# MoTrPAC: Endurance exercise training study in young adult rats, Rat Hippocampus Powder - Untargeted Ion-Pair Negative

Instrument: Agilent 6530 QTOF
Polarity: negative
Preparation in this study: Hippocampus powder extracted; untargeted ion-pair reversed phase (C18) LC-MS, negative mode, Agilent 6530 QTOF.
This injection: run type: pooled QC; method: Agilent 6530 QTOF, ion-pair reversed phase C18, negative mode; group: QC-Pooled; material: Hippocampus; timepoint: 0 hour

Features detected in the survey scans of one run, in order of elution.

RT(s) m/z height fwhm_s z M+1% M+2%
395 315.096 1.4e3 5 - - -
395 59.015 1.3e3 14 - - -
395 426.993 1.1e3 7 - - -
395 448.980 1.1e3 6 - - -
396 201.038 2.2e3 7 - - -
396 283.065 1.7e3 7 - - -
396 289.032 1.1e3 10 - - -
397 205.077 2.9e3 6 - - -
397 475.085 1.2e3 5 - - -
397 196.895 1.1e3 4 - - -
397 146.045 9.8e2 5 - - -
398 191.020 4.2e3 6 - - -
398 203.083 3.2e3 5 - - -
398 116.929 2.8e3 7 - - -
398 130.945 2.7e3 5 - - -
398 409.166 1.2e3 5 - - -
398 319.045 1.1e3 10 - - -
400 324.089 1.8e3 3 - - -
400 453.017 1.7e3 9 - - -
400 397.079 1.5e3 7 - - -
400 1037.932 1.4e3 25 - - -
400 96.970 1.1e3 15 - - -
400 380.986 1.0e3 6 - - -
401 477.015 2.2e3 9 - - -
401 491.053 2.0e3 7 - - -
401 678.956 1.6e3 12 - - -
401 461.047 1.6e3 8 - - -
401 872.952 1.4e3 11 - - -
401 253.050 1.2e3 5 - - -
401 776.933 1.1e3 11 - - -
401 1110.993 1.0e3 12 - - -
402 850.972 3.4e3 7 - - -
402 259.023 2.4e3 8 - - -
402 866.935 2.1e3 8 - - -
402 844.953 2.1e3 7 1 39 -
402 917.000 1.3e3 8 - - -
402 471.000 1.3e3 8 - - -
402 942.925 1.2e3 10 - - -
402 1136.933 1.2e3 8 - - -
402 455.080 1.2e3 6 - - -
